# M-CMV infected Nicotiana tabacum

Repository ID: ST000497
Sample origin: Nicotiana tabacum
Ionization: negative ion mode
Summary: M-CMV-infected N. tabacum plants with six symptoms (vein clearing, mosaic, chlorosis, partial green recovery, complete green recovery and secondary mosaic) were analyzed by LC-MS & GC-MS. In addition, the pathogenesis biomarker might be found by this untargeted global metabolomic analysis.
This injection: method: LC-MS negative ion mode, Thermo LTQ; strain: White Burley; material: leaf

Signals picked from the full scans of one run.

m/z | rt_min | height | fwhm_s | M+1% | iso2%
191.0 | 0.56 | 9.4e4 | 2 | 7 | 2
172.9 | 0.56 | 9.0e3 | 2 | - | -
266.4 | 0.58 | 1.6e5 | 3 | - | -
274.1 | 0.59 | 1.1e4 | 2 | - | -
292.8 | 0.59 | 3.4e4 | 2 | - | -
392.9 | 0.59 | 8.7e3 | 2 | - | -
132.9 | 0.60 | 7.8e6 | 3 | 4 | -
194.8 | 0.60 | 5.1e5 | 2 | 6 | 6
266.8 | 0.60 | 3.8e5 | 3 | 8 | 3
230.9 | 0.60 | 2.1e5 | 2 | 6 | 10
115.1 | 0.60 | 9.4e4 | 3 | - | -
275.1 | 0.60 | 4.2e4 | 3 | 12 | -
117.2 | 0.60 | 3.8e4 | 3 | - | -
422.9 | 0.61 | 5.0e4 | 1 | - | -
387.0 | 0.61 | 4.4e4 | 1 | 22 | -
103.1 | 0.61 | 4.2e4 | 3 | - | -
145.0 | 0.61 | 3.6e4 | 2 | - | -
351.1 | 0.61 | 3.3e4 | 2 | 24 | 21
315.0 | 0.61 | 1.7e4 | 2 | - | -
173.0 | 0.61 | 1.1e5 | 2 | 21 | 17
289.1 | 0.61 | 7.8e4 | 2 | 23 | 21
146.0 | 0.61 | 5.5e4 | 2 | - | -
147.1 | 0.61 | 2.6e4 | 2 | - | -
305.0 | 0.61 | 2.1e4 | 2 | - | -
425.0 | 0.61 | 1.5e4 | 2 | - | -
579.1 | 0.61 | 1.3e4 | 2 | - | -
439.0 | 0.61 | 1.2e4 | 2 | - | -
717.7 | 0.61 | 9.0e3 | 5 | - | -
714.7 | 0.61 | 7.6e3 | 3 | - | -
132.1 | 0.62 | 7.1e4 | 2 | - | -
193.1 | 0.62 | 1.9e4 | 3 | - | -
151.0 | 0.62 | 1.2e4 | 2 | - | -
326.9 | 0.62 | 1.0e4 | 3 | - | -
189.0 | 0.62 | 8.3e3 | 2 | - | -
522.0 | 0.62 | 8.1e3 | 3 | - | -
646.7 | 0.62 | 7.9e3 | 2 | - | -
271.0 | 0.62 | 7.6e3 | 3 | - | -
513.1 | 0.62 | 7.3e3 | 4 | - | -
344.9 | 0.62 | 7.2e3 | 3 | - | -
420.8 | 0.62 | 7.1e3 | 3 | - | -
472.8 | 0.62 | 7.0e3 | 4 | - | -
715.7 | 0.62 | 7.0e3 | 3 | - | -
598.8 | 0.62 | 6.7e3 | 2 | - | -
95.1 | 0.62 | 6.7e3 | 5 | - | -
444.2 | 0.62 | 6.7e3 | 2 | - | -
96.9 | 0.63 | 9.1e5 | 2 | - | -
98.9 | 0.63 | 2.9e5 | 2 | 2 | -
81.0 | 0.63 | 6.7e4 | 2 | - | -
229.0 | 0.63 | 2.3e4 | 2 | - | -
83.0 | 0.63 | 2.1e4 | 2 | - | -
112.9 | 0.63 | 1.7e4 | 2 | - | -
207.0 | 0.63 | 1.5e4 | 2 | - | -
153.0 | 0.63 | 1.0e4 | 3 | - | -
168.9 | 0.63 | 1.0e4 | 2 | - | -
183.0 | 0.63 | 8.0e3 | 9 | - | -
508.8 | 0.63 | 7.9e3 | 2 | - | -
381.0 | 0.63 | 7.5e3 | 3 | - | -
500.8 | 0.63 | 7.2e3 | 3 | - | -
155.0 | 0.63 | 7.2e3 | 2 | - | -
514.9 | 0.63 | 7.1e3 | 3 | - | -
524.9 | 0.63 | 7.0e3 | 3 | - | -
547.7 | 0.63 | 7.0e3 | 3 | - | -
242.9 | 0.63 | 7.0e3 | 4 | - | -
691.7 | 0.63 | 6.9e3 | 2 | - | -
342.9 | 0.63 | 6.7e3 | 2 | - | -
108.9 | 0.63 | 8.0e4 | 2 | - | -
209.0 | 0.63 | 7.8e4 | 2 | 16 | 29
110.9 | 0.63 | 7.4e4 | 2 | - | -
170.9 | 0.63 | 4.3e4 | 2 | - | -
226.9 | 0.63 | 3.9e4 | 3 | - | -
141.0 | 0.63 | 2.6e4 | 2 | - | -
246.9 | 0.63 | 2.5e4 | 2 | - | -
244.9 | 0.63 | 2.2e4 | 3 | - | -
284.9 | 0.63 | 1.9e4 | 2 | - | -
258.9 | 0.63 | 1.2e4 | 2 | - | -
265.0 | 0.63 | 1.0e4 | 2 | - | -
332.9 | 0.63 | 9.1e3 | 2 | - | -
251.0 | 0.63 | 9.0e3 | 1 | - | -
256.8 | 0.63 | 8.8e3 | 2 | - | -
538.3 | 0.63 | 8.4e3 | 3 | - | -
356.9 | 0.63 | 7.9e3 | 3 | - | -
476.8 | 0.63 | 7.3e3 | 2 | - | -
127.0 | 0.63 | 7.3e3 | 2 | - | -
684.6 | 0.63 | 7.0e3 | 3 | - | -
322.9 | 0.63 | 7.0e3 | 3 | - | -
628.8 | 0.63 | 6.9e3 | 2 | 54 | -
730.6 | 0.63 | 6.9e3 | 3 | - | -
632.7 | 0.63 | 6.9e3 | 1 | - | -
582.0 | 0.63 | 6.7e3 | 6 | - | -
237.9 | 0.63 | 6.6e3 | 2 | - | -
134.9 | 0.64 | 4.1e5 | 2 | 11 | 11
191.0 | 0.64 | 3.3e5 | 4 | 7 | -
105.0 | 0.64 | 1.4e5 | 3 | - | -
252.9 | 0.64 | 5.2e4 | 2 | 18 | -
167.0 | 0.64 | 2.1e4 | 2 | - | -
308.8 | 0.64 | 1.8e4 | 2 | - | -
360.9 | 0.64 | 1.4e4 | 3 | - | -
382.8 | 0.64 | 1.1e4 | 2 | - | -
530.6 | 0.64 | 1.1e4 | 2 | 51 | -
720.6 | 0.64 | 9.4e3 | 2 | 53 | -
506.7 | 0.64 | 8.9e3 | 3 | - | -
558.8 | 0.64 | 8.5e3 | 3 | - | -
284.2 | 0.64 | 8.3e3 | 3 | - | -
608.7 | 0.64 | 7.8e3 | 4 | - | -
701.9 | 0.64 | 7.6e3 | 3 | - | -
679.8 | 0.64 | 7.3e3 | 3 | - | -
718.3 | 0.64 | 7.1e3 | 2 | 66 | -
434.8 | 0.64 | 6.6e3 | 5 | - | -
234.8 | 0.65 | 3.2e4 | 2 | - | -
334.7 | 0.65 | 2.2e4 | 2 | - | -
235.9 | 0.65 | 1.8e4 | 1 | - | -
236.9 | 0.65 | 1.8e4 | 2 | - | -
138.0 | 0.65 | 1.6e4 | 2 | - | -
336.8 | 0.65 | 1.3e4 | 4 | - | -
108.1 | 0.65 | 1.2e4 | 2 | - | -
298.8 | 0.65 | 1.0e4 | 2 | - | -
310.9 | 0.65 | 8.8e3 | 2 | - | -
410.8 | 0.65 | 8.2e3 | 2 | - | -
198.0 | 0.65 | 8.1e3 | 2 | - | -
572.6 | 0.65 | 7.5e3 | 3 | - | -
436.8 | 0.65 | 7.3e3 | 3 | - | -
292.1 | 0.65 | 7.1e3 | 2 | - | -
540.7 | 0.65 | 7.0e3 | 3 | - | -
448.7 | 0.65 | 6.6e3 | 4 | - | -
124.0 | 0.65 | 2.3e5 | 2 | 14 | 2
160.9 | 0.65 | 1.6e5 | 2 | - | -
161.9 | 0.65 | 6.0e4 | 2 | - | -
260.9 | 0.65 | 4.3e4 | 2 | - | -
163.0 | 0.65 | 4.1e4 | 2 | - | -
262.9 | 0.65 | 1.5e4 | 2 | - | -
398.8 | 0.65 | 1.2e4 | 4 | - | -
361.9 | 0.65 | 9.9e3 | 3 | - | -
246.1 | 0.65 | 8.0e3 | 3 | - | -
724.0 | 0.65 | 7.7e3 | 3 | - | -
145.0 | 0.66 | 1.2e5 | 2 | - | -
102.1 | 0.66 | 2.9e4 | 4 | - | -
317.0 | 0.66 | 7.2e3 | 4 | - | -
324.0 | 0.66 | 7.0e3 | 2 | - | -
249.2 | 0.67 | 6.0e4 | 2 | - | -
332.2 | 0.67 | 4.9e4 | 2 | 16 | -
411.1 | 0.67 | 4.8e4 | 2 | 20 | 18
286.0 | 0.67 | 3.6e4 | 2 | 30 | 12
118.1 | 0.67 | 2.6e4 | 2 | - | -
410.0 | 0.67 | 1.9e4 | 2 | - | -
268.0 | 0.67 | 1.9e4 | 2 | - | -
378.0 | 0.67 | 1.8e4 | 2 | - | -
370.1 | 0.67 | 1.8e4 | 2 | - | -
403.1 | 0.67 | 1.7e4 | 3 | - | -
322.1 | 0.67 | 1.7e4 | 2 | - | -
195.1 | 0.67 | 1.4e4 | 5 | - | -
315.0 | 0.67 | 1.3e4 | 4 | - | -
248.2 | 0.67 | 1.3e4 | 1 | - | -
104.1 | 0.67 | 1.2e4 | 2 | - | -
362.9 | 0.67 | 1.1e4 | 5 | - | -
408.1 | 0.67 | 9.1e3 | 3 | - | -
330.9 | 0.67 | 8.9e3 | 5 | - | -
432.9 | 0.67 | 8.7e3 | 5 | - | -
510.8 | 0.67 | 7.7e3 | 5 | - | -
441.9 | 0.67 | 7.7e3 | 4 | - | -
629.2 | 0.67 | 7.6e3 | 2 | - | -
270.1 | 0.67 | 6.9e3 | 2 | - | -
852.7 | 0.67 | 6.8e3 | 3 | - | -
449.1 | 0.67 | 6.7e3 | 2 | - | -
186.1 | 0.67 | 7.3e5 | 2 | 8 | 3
373.1 | 0.67 | 1.3e5 | 2 | 24 | 11
222.1 | 0.67 | 1.1e5 | 3 | - | -
404.0 | 0.67 | 5.4e4 | 2 | 14 | 16
224.1 | 0.67 | 4.6e4 | 2 | - | -
372.2 | 0.67 | 4.5e4 | 2 | - | -
149.1 | 0.67 | 4.2e4 | 5 | - | -
184.2 | 0.67 | 2.9e4 | 2 | - | -
167.2 | 0.67 | 2.8e4 | 2 | - | -
232.1 | 0.67 | 2.7e4 | 2 | - | -
325.1 | 0.67 | 2.4e4 | 2 | - | -
221.1 | 0.67 | 2.1e4 | 2 | - | -
371.0 | 0.67 | 2.0e4 | 4 | - | -
395.0 | 0.67 | 1.6e4 | 2 | - | -
168.2 | 0.67 | 1.5e4 | 3 | - | -
122.2 | 0.67 | 1.3e4 | 2 | - | -
230.0 | 0.67 | 1.2e4 | 2 | - | -
239.0 | 0.67 | 1.1e4 | 3 | - | -
591.1 | 0.67 | 9.2e3 | 2 | - | -
148.3 | 0.67 | 8.9e3 | 4 | - | -
409.0 | 0.67 | 7.8e3 | 2 | - | -
298.1 | 0.67 | 7.7e3 | 2 | - | -
354.2 | 0.67 | 7.1e3 | 1 | - | -
366.1 | 0.68 | 1.5e5 | 2 | 20 | 6
185.1 | 0.68 | 1.3e5 | 3 | - | -
365.3 | 0.68 | 4.4e4 | 2 | - | -
119.0 | 0.68 | 4.2e4 | 12 | - | -
388.0 | 0.68 | 2.1e4 | 2 | - | -
83.0 | 0.68 | 1.9e4 | 2 | - | -
341.0 | 0.68 | 1.3e4 | 6 | - | -
427.1 | 0.68 | 1.3e4 | 2 | - | -
166.1 | 0.68 | 9.1e3 | 8 | - | -
401.9 | 0.68 | 8.5e3 | 2 | - | -
342.1 | 0.68 | 7.3e3 | 2 | - | -
179.1 | 0.69 | 1.2e6 | 3 | 6 | 2
358.9 | 0.69 | 9.6e4 | 2 | 14 | -
225.1 | 0.69 | 3.3e4 | 3 | - | -
